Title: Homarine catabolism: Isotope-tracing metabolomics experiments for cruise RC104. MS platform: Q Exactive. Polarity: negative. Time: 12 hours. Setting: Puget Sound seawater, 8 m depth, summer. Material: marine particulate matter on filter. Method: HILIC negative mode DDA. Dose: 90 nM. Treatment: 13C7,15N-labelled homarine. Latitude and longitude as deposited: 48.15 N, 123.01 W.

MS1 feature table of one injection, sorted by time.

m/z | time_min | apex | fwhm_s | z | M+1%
213.074 | 11.51 | 2.8e5 | 202 | - | -
134.959 | 11.51 | 1.8e5 | 24 | 1 | 15
172.957 | 11.51 | 1.8e5 | 16 | - | -
214.081 | 11.51 | 1.5e5 | 22 | - | -
95.979 | 11.54 | 3.9e5 | 24 | 1 | 14
61.115 | 11.56 | 1.0e5 | 12 | - | -
65.013 | 11.56 | 9.7e4 | 5 | - | -
61.016 | 11.60 | 1.1e5 | 5 | - | -
165.018 | 11.68 | 2.1e5 | 32 | - | -
81.044 | 11.68 | 1.6e5 | 116 | - | -
145.061 | 11.68 | 1.5e5 | 17 | 1 | 6
121.028 | 11.68 | 1.1e5 | 33 | - | -
61.000 | 11.70 | 1.4e5 | 8 | - | -
61.001 | 11.78 | 1.3e5 | 12 | - | -
214.081 | 11.84 | 1.4e5 | 12 | - | -
145.051 | 11.84 | 1.2e5 | 22 | - | -
133.984 | 11.86 | 1.8e5 | 191 | - | -
61.017 | 11.90 | 1.4e5 | 7 | - | -
61.000 | 11.90 | 1.3e5 | 37 | - | -
76.990 | 12.02 | 3.7e5 | 199 | - | -
75.993 | 12.02 | 3.3e5 | 59 | - | -
107.035 | 12.10 | 3.1e5 | 21 | - | -
151.062 | 12.13 | 1.7e5 | 5 | - | -
214.048 | 12.15 | 9.6e4 | 13 | - | -
146.045 | 12.22 | 1.6e6 | 19 | 1 | 8
152.059 | 12.22 | 3.5e5 | 19 | - | -
151.062 | 12.22 | 2.8e5 | 15 | - | -
102.055 | 12.22 | 2.0e5 | 20 | 1 | 7
128.034 | 12.22 | 1.4e5 | 18 | 1 | 9
147.042 | 12.23 | 1.7e5 | 19 | 1 | 16
186.025 | 12.23 | 1.4e5 | 19 | 1 | 11
68.013 | 12.23 | 9.6e4 | 7 | - | -
214.081 | 12.25 | 1.3e5 | 20 | - | -
61.017 | 12.25 | 1.1e5 | 6 | - | -
317.054 | 12.32 | 1.1e5 | 18 | - | -
214.081 | 12.39 | 1.1e5 | 5 | - | -
100.984 | 12.43 | 9.7e4 | 199 | - | -
75.993 | 12.54 | 3.0e5 | 25 | - | -
61.987 | 12.70 | 1.5e6 | 28 | - | -
75.993 | 12.70 | 2.8e5 | 13 | - | -
98.966 | 12.70 | 2.3e5 | 64 | - | -
117.018 | 12.79 | 1.7e5 | 20 | - | -
132.029 | 12.79 | 9.9e4 | 25 | - | -
75.993 | 12.81 | 2.9e5 | 9 | - | -
214.081 | 12.93 | 1.3e5 | 37 | - | -
75.993 | 12.96 | 2.9e5 | 27 | - | -
61.017 | 12.98 | 1.3e5 | 6 | - | -
61.000 | 13.06 | 1.2e5 | 20 | - | -
61.987 | 13.12 | 1.3e6 | 20 | - | -
214.081 | 13.12 | 1.3e5 | 11 | 1 | 14
83.024 | 13.19 | 3.8e5 | 5 | - | -
109.039 | 13.19 | 3.1e5 | 21 | - | -
81.044 | 13.19 | 1.6e5 | 74 | - | -
145.051 | 13.19 | 1.3e5 | 6 | - | -
92.024 | 13.19 | 1.1e5 | 9 | - | -
136.050 | 13.19 | 1.1e5 | 6 | - | -
82.029 | 13.19 | 9.2e4 | 13 | - | -
190.974 | 13.21 | 1.8e5 | 190 | - | -
214.080 | 13.36 | 1.2e5 | 19 | - | -
61.017 | 13.38 | 8.8e4 | 10 | - | -
165.018 | 13.42 | 3.7e5 | 18 | 1 | 8
61.987 | 13.44 | 1.4e6 | 48 | - | -
206.952 | 13.46 | 1.3e5 | 128 | - | -
75.993 | 13.50 | 2.8e5 | 6 | - | -
61.000 | 13.50 | 1.2e5 | 15 | - | -
61.017 | 13.57 | 9.6e4 | 9 | - | -
133.013 | 13.63 | 2.0e5 | 25 | 1 | 9
214.081 | 13.69 | 1.3e5 | 14 | - | -
106.040 | 13.71 | 1.4e6 | 40 | - | -
132.056 | 13.71 | 2.1e5 | 40 | - | -
140.964 | 13.71 | 1.4e5 | 191 | - | -
120.055 | 13.71 | 1.0e5 | 42 | - | -
61.001 | 13.76 | 1.2e5 | 13 | - | -
75.993 | 13.78 | 2.8e5 | 63 | - | -
107.035 | 13.84 | 3.3e5 | 18 | - | -
105.045 | 13.84 | 8.8e4 | 40 | - | -
214.081 | 13.89 | 1.1e5 | 9 | - | -
61.017 | 13.92 | 1.5e5 | 7 | - | -
214.081 | 14.05 | 1.2e5 | 12 | - | -
61.001 | 14.10 | 1.2e5 | 15 | - | -
61.987 | 14.18 | 1.2e6 | 10 | - | -
145.051 | 14.18 | 1.1e5 | 5 | - | -
148.961 | 14.21 | 3.2e5 | 189 | - | -
90.970 | 14.27 | 1.9e6 | 198 | - | -
61.017 | 14.27 | 1.0e5 | 8 | - | -
98.965 | 14.40 | 1.1e5 | 9 | - | -
218.893 | 14.43 | 1.1e5 | 7 | - | -
138.936 | 14.45 | 5.0e5 | 33 | - | -
226.054 | 14.45 | 9.2e4 | 201 | - | -
96.976 | 14.49 | 7.4e5 | 5 | - | -
96.940 | 14.49 | 1.2e5 | 8 | - | -
136.939 | 14.50 | 3.4e6 | 34 | 1 | 14
96.712 | 14.50 | 9.1e5 | 4 | - | -
61.115 | 14.50 | 6.3e5 | 7 | - | -
118.941 | 14.50 | 6.0e5 | 37 | - | -
132.056 | 14.50 | 4.6e5 | 5 | - | -
176.997 | 14.50 | 2.3e5 | 4 | - | -
120.055 | 14.50 | 1.4e5 | 5 | - | -
118.040 | 14.50 | 1.2e5 | 7 | - | -
212.875 | 14.50 | 9.8e4 | 7 | - | -
61.995 | 14.52 | 7.3e6 | 32 | - | -
62.996 | 14.52 | 5.5e6 | 32 | - | -
98.965 | 14.52 | 3.8e5 | 7 | - | -
61.036 | 14.52 | 2.6e5 | 16 | - | -
332.837 | 14.52 | 2.3e5 | 15 | - | -
218.905 | 14.52 | 1.7e5 | 13 | - | -
80.964 | 14.52 | 1.2e5 | 10 | - | -
91.021 | 14.52 | 1.0e5 | 9 | - | -
141.000 | 14.52 | 9.9e4 | 9 | - | -
106.040 | 14.53 | 2.6e6 | 5 | - | -
107.035 | 14.53 | 8.2e5 | 4 | - | -
61.001 | 14.53 | 7.3e5 | 20 | - | -
61.017 | 14.53 | 6.0e5 | 8 | - | -
91.029 | 14.53 | 3.5e5 | 5 | - | -
145.051 | 14.53 | 2.2e5 | 7 | - | -
131.035 | 14.53 | 1.9e5 | 7 | - | -
109.039 | 14.54 | 5.6e5 | 15 | - | -
84.008 | 14.54 | 2.4e5 | 13 | - | -
302.023 | 14.54 | 1.9e5 | 7 | - | -
194.783 | 14.54 | 1.5e5 | 9 | - | -
317.861 | 14.54 | 1.4e5 | 14 | - | -
61.996 | 14.56 | 6.2e5 | 30 | - | -
83.024 | 14.56 | 5.8e5 | 3 | - | -
96.974 | 14.56 | 5.0e5 | 11 | - | -
215.074 | 14.56 | 3.4e5 | 22 | - | -
302.027 | 14.56 | 2.5e5 | 5 | - | -
214.081 | 14.56 | 2.4e5 | 15 | - | -
174.937 | 14.56 | 2.1e5 | 14 | - | -
194.977 | 14.56 | 1.5e5 | 11 | - | -
314.864 | 14.58 | 4.7e6 | 17 | 1 | 13
216.896 | 14.58 | 2.5e6 | 25 | - | -
97.206 | 14.58 | 1.2e6 | 14 | - | -
96.713 | 14.58 | 1.1e6 | 6 | - | -
412.831 | 14.58 | 6.5e5 | 14 | - | -
435.920 | 14.58 | 3.8e5 | 13 | - | -
213.074 | 14.58 | 3.0e5 | 8 | - | -
198.918 | 14.58 | 2.6e5 | 11 | - | -
75.007 | 14.58 | 1.7e5 | 21 | - | -
194.226 | 14.58 | 1.7e5 | 13 | - | -
318.857 | 14.58 | 1.4e5 | 5 | - | -
505.855 | 14.58 | 1.2e5 | 7 | - | -
123.666 | 14.58 | 1.1e5 | 11 | - | -
96.959 | 14.60 | 6.9e8 | 18 | 1 | 0
194.927 | 14.60 | 9.0e7 | 18 | 1 | 0
97.958 | 14.60 | 5.5e6 | 17 | - | -
79.956 | 14.60 | 1.5e6 | 8 | - | -
195.926 | 14.60 | 1.3e6 | 15 | - | -
330.842 | 14.60 | 1.1e6 | 18 | - | -
292.895 | 14.60 | 1.1e6 | 12 | - | -
61.000 | 14.60 | 7.2e5 | 7 | - | -
232.874 | 14.60 | 6.8e5 | 23 | - | -
428.809 | 14.60 | 2.7e5 | 11 | - | -
100.954 | 14.60 | 2.2e5 | 11 | - | -
214.078 | 14.60 | 1.9e5 | 18 | - | -
95.951 | 14.60 | 1.6e5 | 15 | - | -
123.688 | 14.60 | 1.1e5 | 15 | - | -
123.711 | 14.60 | 1.1e5 | 22 | - | -
176.916 | 14.61 | 1.1e6 | 16 | - | -
218.894 | 14.61 | 3.6e5 | 14 | - | -
314.877 | 14.61 | 2.8e5 | 15 | - | -
198.927 | 14.61 | 1.6e5 | 18 | - | -
115.075 | 14.61 | 1.4e5 | 23 | - | -
96.908 | 14.63 | 1.7e6 | 8 | - | -
96.968 | 14.63 | 1.3e6 | 14 | - | -
96.977 | 14.63 | 7.8e5 | 12 | - | -
97.009 | 14.63 | 6.5e5 | 13 | - | -
96.870 | 14.63 | 5.1e5 | 12 | - | -
97.047 | 14.63 | 4.1e5 | 4 | - | -
100.959 | 14.63 | 2.9e5 | 15 | - | -
138.935 | 14.63 | 2.2e5 | 22 | - | -
294.890 | 14.63 | 1.6e5 | 12 | - | -
97.009 | 14.65 | 1.1e6 | 8 | - | -
61.017 | 14.65 | 7.0e5 | 8 | - | -
96.970 | 14.65 | 2.8e5 | 13 | - | -
61.036 | 14.65 | 2.6e5 | 13 | - | -
96.946 | 14.65 | 2.3e5 | 17 | - | -
81.952 | 14.65 | 2.1e5 | 15 | - | -
414.828 | 14.65 | 2.1e5 | 12 | - | -
80.964 | 14.65 | 1.3e5 | 7 | - | -
216.909 | 14.66 | 1.1e6 | 21 | - | -
316.861 | 14.66 | 8.0e5 | 18 | - | -
96.943 | 14.66 | 4.8e5 | 15 | - | -
97.048 | 14.66 | 3.9e5 | 15 | - | -
217.897 | 14.66 | 3.2e5 | 25 | - | -
96.871 | 14.66 | 1.8e5 | 21 | - | -
76.969 | 14.66 | 1.1e5 | 12 | - | -
61.987 | 14.68 | 2.9e6 | 24 | - | -
226.054 | 14.68 | 1.6e5 | 12 | - | -
97.004 | 14.68 | 1.6e5 | 9 | - | -
283.264 | 14.68 | 1.0e5 | 9 | - | -
96.713 | 14.69 | 1.1e6 | 10 | - | -
96.941 | 14.69 | 1.1e6 | 14 | - | -
103.998 | 14.69 | 4.2e5 | 49 | - | -
96.974 | 14.69 | 3.6e5 | 16 | - | -
96.944 | 14.69 | 2.9e5 | 13 | - | -
195.632 | 14.69 | 1.2e5 | 10 | - | -
96.952 | 14.70 | 1.2e6 | 11 | - | -
96.976 | 14.70 | 7.6e5 | 7 | - | -
98.965 | 14.70 | 4.6e5 | 21 | - | -
61.998 | 14.72 | 1.0e5 | 13 | - | -
